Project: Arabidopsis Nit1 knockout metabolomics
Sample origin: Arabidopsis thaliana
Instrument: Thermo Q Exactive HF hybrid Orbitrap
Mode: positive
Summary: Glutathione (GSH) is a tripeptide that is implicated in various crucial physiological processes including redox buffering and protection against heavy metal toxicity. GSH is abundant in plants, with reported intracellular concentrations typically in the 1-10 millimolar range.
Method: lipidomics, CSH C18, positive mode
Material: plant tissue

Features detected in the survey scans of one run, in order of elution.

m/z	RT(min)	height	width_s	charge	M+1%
335.0742	0.39	8.2e5	1	-	-
166.0533	0.39	7.7e5	2	-	-
163.0755	0.39	7.1e5	1	-	-
617.1486	0.39	6.9e5	1	-	-
162.0762	0.39	6.7e5	1	-	-
387.1287	0.39	6.7e5	1	-	-
145.0497	0.39	6.6e5	2	-	-
649.1172	0.39	6.1e5	1	-	-
214.0590	0.39	5.9e5	2	-	-
487.1925	0.39	5.9e5	2	-	-
600.2293	0.39	5.4e5	2	-	-
219.0267	0.39	5.3e6	1	-	-
136.0792	0.39	5.0e6	2	-	-
441.1371	0.39	4.6e6	1	1	20
185.0325	0.39	4.0e6	1	-	-
409.1108	0.39	4.0e6	1	1	23
313.0322	0.39	3.2e6	1	-	-
617.1264	0.39	3.0e6	2	-	-
146.0925	0.39	2.7e6	2	-	-
379.0429	0.39	2.4e6	3	-	-
808.3032	0.39	2.3e6	2	1	50
591.1483	0.39	2.3e6	1	-	-
381.0949	0.39	2.1e6	2	-	-
293.1821	0.39	1.8e6	2	-	-
321.0956	0.39	1.8e6	1	-	-
373.0795	0.39	1.6e6	1	-	-
136.0619	0.39	1.6e6	1	-	-
535.1812	0.39	1.6e6	2	1	29
203.0527	0.39	1.5e6	1	-	-
249.0373	0.39	1.4e6	1	-	-
291.0842	0.39	1.3e6	2	-	-
282.1549	0.39	1.2e6	2	-	-
146.0595	0.39	9.9e5	3	-	-
299.0530	0.39	9.8e5	4	-	-
339.0685	0.39	9.0e5	2	-	-
363.0688	0.39	8.0e5	1	-	-
364.0831	0.39	7.9e5	2	-	-
540.2446	0.39	7.9e5	1	-	-
355.1784	0.39	7.8e5	1	-	-
263.0167	0.39	7.1e5	1	-	-
327.0481	0.39	6.8e5	1	-	-
169.0585	0.39	6.5e5	1	-	-
401.1209	0.39	5.9e5	1	-	-
370.1217	0.39	5.9e5	2	-	-
601.1532	0.39	5.4e5	1	-	-
631.1428	0.40	5.0e6	3	1	30
261.1560	0.40	3.6e6	2	1	9
240.8664	0.40	3.6e6	1	-	-
192.1419	0.40	3.2e6	2	-	-
372.9272	0.40	1.5e6	1	-	-
393.1346	0.40	1.5e6	3	1	24
341.8180	0.40	1.4e6	1	-	-
178.1262	0.40	1.2e6	2	-	-
256.0017	0.40	1.2e6	2	-	-
254.1613	0.40	1.1e6	2	-	-
312.1434	0.40	1.1e6	3	-	-
362.0639	0.40	1.1e6	4	-	-
150.0949	0.40	6.9e5	1	-	-
526.0366	0.40	6.1e5	1	-	-
242.8648	0.40	6.0e5	1	-	-
121.0649	0.40	5.8e5	2	-	-
356.9536	0.40	5.3e5	1	-	-
317.1151	0.41	4.5e6	3	1	16
223.8762	0.41	4.3e6	1	-	-
274.8735	0.41	3.4e6	1	-	-
173.1399	0.41	2.5e6	2	-	-
307.8376	0.41	2.2e6	1	-	-
222.9883	0.41	1.4e6	2	-	-
307.1767	0.41	1.4e6	3	-	-
141.9129	0.41	1.4e6	1	-	-
324.8278	0.41	1.3e6	1	-	-
150.0776	0.41	1.2e6	2	-	-
538.1326	0.41	1.1e6	2	-	-
416.9990	0.41	1.1e6	2	-	-
273.9735	0.41	9.5e5	2	-	-
225.8743	0.41	9.4e5	1	-	-
159.1242	0.41	7.2e5	2	-	-
296.0662	0.41	5.6e5	2	-	-
206.8861	0.41	4.3e6	2	-	-
132.1263	0.41	3.2e6	2	-	-
145.1449	0.41	2.7e6	2	-	-
188.1758	0.41	2.3e6	2	-	-
292.8454	0.41	1.8e6	1	-	-
122.9246	0.41	1.6e6	2	-	-
202.0301	0.41	1.3e6	2	-	-
236.9050	0.41	1.3e6	2	-	-
213.0750	0.41	1.1e6	2	-	-
208.9727	0.41	9.6e5	2	-	-
156.0422	0.41	7.6e5	2	-	-
258.0741	0.41	6.6e5	4	-	-
230.0976	0.41	6.0e5	2	-	-
132.1020	0.42	2.1e6	3	-	-
203.0140	0.42	2.0e6	3	-	-
148.1140	0.42	1.7e6	2	-	-
170.0038	0.42	1.5e6	2	-	-
233.0790	0.42	1.3e6	2	-	-
179.1181	0.42	1.1e6	2	-	-
164.0740	0.42	9.8e5	3	-	-
233.1321	0.42	9.1e5	2	-	-
133.0608	0.42	8.5e5	4	-	-
248.2082	0.42	6.5e5	2	-	-
166.0864	0.42	4.2e6	4	1	8
129.0370	0.42	3.8e6	2	-	-
147.0475	0.42	3.2e6	3	-	-
151.0354	0.42	2.9e6	2	-	-
198.0351	0.42	2.6e6	2	-	-
165.0581	0.42	2.0e6	3	-	-
220.1181	0.42	1.9e6	4	-	-
151.0966	0.42	1.6e6	3	-	-
284.1373	0.42	1.3e6	2	-	-
170.0663	0.42	1.1e6	3	-	-
170.0813	0.42	1.0e6	2	-	-
195.1229	0.42	9.8e5	3	-	-
188.0708	0.42	9.3e5	4	-	-
147.0631	0.42	8.6e5	3	-	-
168.0454	0.42	7.4e5	2	-	-
192.0768	0.42	6.0e5	2	-	-
277.0322	0.43	2.2e6	2	-	-
191.1214	0.43	1.9e6	3	-	-
305.1000	0.43	9.1e5	4	-	-
229.0377	0.43	7.9e5	3	-	-
168.1232	0.43	5.7e5	2	-	-
316.2121	0.44	1.9e6	2	-	-
200.0740	0.44	8.7e5	3	-	-
242.1152	0.44	6.6e5	2	-	-
259.0481	0.44	2.7e6	2	1	13
173.0576	0.44	2.5e6	2	-	-
344.0533	0.44	2.0e6	2	1	17
392.0743	0.44	2.0e6	3	1	19
427.1734	0.44	1.1e6	3	-	-
157.0835	0.44	1.1e6	2	-	-
323.0530	0.44	1.1e6	3	-	-
226.0662	0.44	8.1e5	2	-	-
387.1420	0.44	7.7e5	2	-	-
319.1154	0.44	7.6e5	2	-	-
214.1548	0.44	7.4e5	1	-	-
225.0526	0.44	5.4e5	1	-	-
517.2032	0.45	4.9e6	2	1	25
464.2128	0.45	4.3e6	2	1	23
404.2281	0.45	4.3e6	2	1	29
559.2883	0.45	4.1e6	2	1	33
575.1763	0.45	3.4e6	2	1	33
829.2324	0.45	3.4e6	2	1	48
191.1431	0.45	3.3e6	2	-	-
229.1548	0.45	3.3e6	2	-	-
192.0656	0.45	3.1e6	2	1	11
210.0892	0.45	3.0e6	2	1	10
369.1183	0.45	2.9e6	2	1	20
221.0922	0.45	2.8e6	2	1	15
404.1917	0.45	2.8e6	2	1	19
406.2075	0.45	2.8e6	2	1	24
174.0949	0.45	2.8e6	3	-	-
808.3030	0.45	2.8e6	2	1	42
371.2067	0.45	2.6e6	2	1	21
209.1538	0.45	2.5e6	2	1	17
170.1177	0.45	2.4e6	2	-	-
225.1486	0.45	1.9e6	2	-	-
387.2016	0.45	1.9e6	3	1	25
133.1012	0.45	1.8e6	2	-	-
561.3055	0.45	1.6e6	2	1	27
137.0963	0.45	1.6e6	2	-	-
226.0843	0.45	1.5e6	2	-	-
427.1367	0.45	1.4e6	1	-	-
432.2595	0.45	1.4e6	2	1	29
217.1336	0.45	1.4e6	2	-	-
144.1748	0.45	1.3e6	2	-	-
152.1282	0.45	1.3e6	1	-	-
538.1325	0.45	1.3e6	2	1	27
218.1211	0.45	1.3e6	2	-	-
503.3217	0.45	1.1e6	2	-	-
349.1262	0.45	1.0e6	3	-	-
195.0622	0.45	1.0e6	2	-	-
439.1368	0.45	1.0e6	2	-	-
416.2643	0.45	9.6e5	2	-	-
380.1919	0.45	9.6e5	2	-	-
135.1017	0.45	9.5e5	1	-	-
305.1499	0.45	9.2e5	2	-	-
210.0622	0.45	9.0e5	2	-	-
369.1910	0.45	8.7e5	2	-	-
302.1236	0.45	8.2e5	2	-	-
169.1337	0.45	8.2e5	2	-	-
323.2585	0.45	7.7e5	2	-	-
437.1213	0.45	7.6e5	2	-	-
373.1161	0.45	7.4e5	1	-	-
365.1707	0.45	7.4e5	2	-	-
323.1240	0.45	7.4e5	2	-	-
162.0550	0.45	7.3e5	5	-	-
401.1214	0.45	7.3e5	1	-	-
257.1022	0.45	7.2e5	2	-	-
285.1099	0.45	6.9e5	1	-	-
423.1418	0.45	6.7e5	2	-	-
371.1464	0.45	6.6e5	2	-	-
306.0973	0.45	6.6e5	1	-	-
147.0553	0.45	6.5e5	1	-	-
321.1449	0.45	6.2e5	2	-	-
298.0971	0.45	6.1e5	2	-	-
182.0813	0.45	6.1e5	3	-	-
180.0689	0.45	6.0e5	2	-	-
418.2073	0.45	6.0e5	1	-	-
149.0963	0.45	6.0e5	2	-	-
183.1017	0.45	5.9e5	2	-	-
338.1237	0.45	5.8e5	1	-	-
397.1262	0.45	5.6e5	3	-	-
135.1169	0.45	5.6e5	3	-	-
351.1554	0.45	5.4e5	2	-	-
233.1861	0.45	5.3e5	1	-	-
238.2014	0.46	4.3e6	2	-	-
133.0761	0.46	3.1e6	2	-	-
409.1835	0.46	2.3e6	2	1	17
335.1603	0.46	2.2e6	2	-	-
146.0601	0.46	2.1e6	2	-	-
239.0915	0.46	2.1e6	2	-	-
535.1814	0.46	1.5e6	2	1	27
235.1807	0.46	1.4e6	2	-	-
610.2137	0.46	1.4e6	2	-	-
221.1210	0.46	1.3e6	1	-	-
203.1102	0.46	1.0e6	2	-	-
217.1912	0.46	1.0e6	2	-	-
406.2441	0.46	9.8e5	2	-	-
543.3145	0.46	9.7e5	2	-	-
189.1275	0.46	9.2e5	2	-	-
813.2578	0.46	8.6e5	2	-	-
191.1101	0.46	7.6e5	1	-	-
175.1330	0.46	7.5e5	1	-	-
142.1227	0.46	7.2e5	1	-	-
163.1119	0.46	6.7e5	3	-	-
180.1020	0.46	6.7e5	2	-	-
153.0911	0.46	6.0e5	1	-	-
225.1120	0.46	5.3e5	3	-	-
215.9915	0.46	4.5e6	2	-	-
240.0820	0.46	3.4e6	2	1	26
353.1346	0.46	3.2e6	2	1	22
215.1254	0.46	2.5e6	2	-	-
259.1079	0.46	1.8e6	2	-	-
191.0816	0.46	1.8e6	3	-	-
297.0640	0.46	1.3e6	2	-	-
201.0661	0.46	1.0e6	2	-	-
186.1490	0.46	8.7e5	2	-	-
138.1279	0.46	8.6e5	2	-	-
198.1491	0.46	5.9e5	4	-	-
381.1659	0.47	5.4e6	2	1	24
179.0348	0.47	4.6e6	2	-	-
258.1338	0.47	3.2e6	2	-	-
355.0639	0.47	2.9e6	1	-	-
247.1840	0.47	2.8e6	2	1	16
279.0632	0.47	1.6e6	2	-	-
289.2311	0.47	1.1e6	2	-	-
182.0270	0.47	9.8e5	2	-	-
200.0177	0.47	9.8e5	2	-	-
147.0918	0.47	8.7e5	2	-	-
200.1283	0.47	8.3e5	2	-	-
273.1236	0.47	8.2e5	1	1	18
144.0479	0.47	7.2e5	2	-	-
182.1906	0.47	6.8e5	1	-	-
167.1068	0.47	6.7e5	4	-	-
265.1408	0.47	6.1e5	1	-	-
149.1174	0.48	4.2e6	2	-	-
212.0920	0.48	2.2e6	2	-	-
205.0973	0.48	1.7e6	2	-	-
277.0839	0.48	1.1e6	2	-	-
286.1650	0.48	1.0e6	2	-	-
216.1596	0.48	7.4e5	3	-	-
235.1477	0.48	5.7e5	2	-	-
159.0653	0.48	5.4e6	2	-	-
237.1092	0.48	4.7e6	2	-	-
242.1753	0.48	4.0e6	2	1	14
128.0530	0.48	3.1e6	2	-	-
239.1280	0.48	3.0e6	2	1	15
257.0424	0.48	3.0e6	2	-	-
217.1072	0.48	2.7e6	2	-	-
284.1858	0.48	1.7e6	2	-	-
179.1067	0.48	1.4e6	2	-	-
256.1546	0.48	1.2e6	2	-	-
251.1856	0.48	1.1e6	2	-	-
212.1649	0.48	1.0e6	2	-	-
230.1753	0.48	9.2e5	2	-	-
234.1339	0.48	9.2e5	2	-	-
264.1443	0.48	8.0e5	2	-	-
235.0732	0.48	7.7e5	2	-	-
447.1766	0.48	6.2e5	2	-	-
214.1441	0.48	5.9e5	2	-	-
352.1605	0.48	5.5e5	2	-	-
133.0682	0.48	5.3e5	2	-	-
209.2015	0.49	3.3e6	2	-	-
200.1647	0.49	1.8e6	2	-	-
157.1337	0.49	6.5e5	2	-	-
423.2027	0.49	6.0e5	2	-	-
274.2015	0.49	5.9e5	3	-	-
216.1960	0.49	2.6e6	2	-	-
168.1021	0.49	1.3e6	2	-	-
181.1224	0.49	1.2e6	3	1	10
142.1229	0.49	7.5e5	1	-	-
308.1342	0.49	6.5e5	1	-	-
407.2081	0.49	6.2e5	1	-	-
207.1593	0.50	3.1e6	2	1	10
282.1469	0.50	1.4e6	1	-	-
183.0783	0.50	1.3e6	2	-	-
224.1859	0.50	7.3e5	2	-	-
164.1072	0.50	6.0e5	2	-	-
163.1330	0.51	4.3e6	3	1	8
289.2488	0.51	3.2e6	2	1	17
149.0235	0.51	2.4e6	3	-	-
251.1249	0.51	1.4e6	2	-	-
154.1228	0.51	1.1e6	2	-	-
266.1729	0.51	1.0e6	2	-	-
246.1703	0.51	8.3e5	3	-	-
229.1437	0.51	8.2e5	4	-	-
211.1332	0.51	6.4e5	4	-	-
180.1596	0.51	5.8e5	3	-	-
227.1279	0.52	1.7e6	2	1	11
214.1798	0.52	1.1e6	3	1	11
430.2441	0.52	9.0e5	2	-	-
195.1019	0.52	5.5e5	2	-	-
216.1384	0.52	3.7e6	2	1	14
243.2069	0.52	7.0e5	2	-	-
257.1287	0.52	7.0e5	2	-	-
218.1173	0.52	6.2e5	2	-	-
237.1486	0.52	6.1e5	3	-	-
195.1382	0.52	6.1e5	3	-	-
228.1496	0.52	5.6e5	2	-	-
228.1166	0.52	5.5e5	2	-	-
264.2326	0.52	5.4e5	2	-	-
265.1406	0.53	5.5e6	2	1	10
258.0387	0.53	9.2e5	1	-	-
156.0844	0.53	8.9e5	2	-	-
130.0653	0.53	8.9e5	2	-	-
665.4057	0.54	1.4e6	3	1	45
225.1962	0.54	1.2e6	2	-	-
307.1876	0.54	1.1e6	2	-	-
291.0800	0.54	6.7e5	2	-	-
242.0648	0.54	5.9e5	2	-	-
256.1698	0.55	2.1e6	2	1	22
380.2646	0.55	1.6e6	2	1	18
363.2380	0.55	1.2e6	2	-	-
408.2959	0.55	7.8e5	2	-	-
385.2202	0.55	5.9e5	2	-	-
292.2637	0.55	3.7e6	2	1	21
223.0538	0.55	1.0e6	2	-	-
273.2539	0.56	5.4e6	3	1	18
250.1780	0.56	2.9e6	3	1	14
187.1265	0.56	2.4e6	2	-	-
266.1520	0.56	2.3e6	3	1	16
193.1589	0.56	9.0e5	3	1	14
211.1696	0.56	8.8e5	3	-	-
219.1745	0.56	8.4e5	3	-	-
130.1592	0.57	2.7e6	2	-	-
306.2429	0.57	8.7e5	2	-	-
321.2031	0.58	5.5e6	2	1	15
256.0802	0.58	4.2e6	2	1	10
272.0543	0.58	3.2e6	2	-	-
170.1000	0.58	2.7e6	2	-	-
467.1892	0.58	2.4e6	1	-	-
335.2189	0.58	1.2e6	2	-	-
201.0484	0.58	1.0e6	2	-	-
278.1358	0.58	1.0e6	2	-	-
340.2484	0.58	5.7e5	2	-	-
238.0898	0.58	5.4e5	2	-	-
337.1986	0.59	3.6e6	2	1	22
237.0694	0.59	1.9e6	2	1	12
291.1958	0.59	1.5e6	2	1	18
181.1225	0.60	1.7e6	2	1	11
343.1885	0.60	8.6e5	1	-	-
272.2225	0.60	5.3e5	2	-	-
192.1385	0.61	1.4e6	2	-	-
364.2697	0.61	1.0e6	4	1	22
255.1593	0.61	9.0e5	2	-	-
272.1859	0.61	7.6e5	2	-	-
300.2172	0.61	5.5e5	2	-	-
191.1644	0.61	6.5e5	2	-	-
229.0686	0.62	5.6e5	2	-	-
415.2120	0.63	1.0e6	2	1	24
460.2698	0.63	8.8e5	2	1	33
160.0758	0.64	1.3e6	4	1	11
248.1141	0.64	8.2e5	1	-	-
327.0084	0.65	3.0e6	2	1	10
275.2009	0.65	2.9e6	2	-	-
340.2487	0.65	2.4e6	2	1	17
368.2800	0.65	1.5e6	2	1	19
244.1699	0.65	1.4e6	2	1	15
257.1903	0.65	1.2e6	2	1	25
372.0664	0.65	8.8e5	2	-	-
331.0025	0.65	8.5e5	2	-	-
374.0633	0.65	8.4e5	2	-	-
158.1541	0.65	8.0e5	2	-	-
225.1964	0.65	5.2e6	2	1	14
1049.0762	0.65	4.3e6	3	2	131
1048.8255	0.65	2.0e6	2	-	-
232.1084	0.65	1.4e6	2	-	-
1049.3268	0.66	5.6e6	3	2	67
1052.8306	0.67	6.5e5	3	2	82
1052.5801	0.68	6.0e5	3	2	140
271.1696	0.68	1.7e6	2	1	20
502.3168	0.68	1.6e6	2	1	27
271.1445	0.68	1.1e6	2	1	16
459.2496	0.68	8.9e5	2	-	-
453.1680	0.69	2.0e6	2	1	27
437.1939	0.69	1.9e6	2	1	27
281.1387	0.69	8.3e5	2	-	-
256.2275	0.70	7.0e5	4	1	16
275.2009	0.71	5.8e5	2	-	-
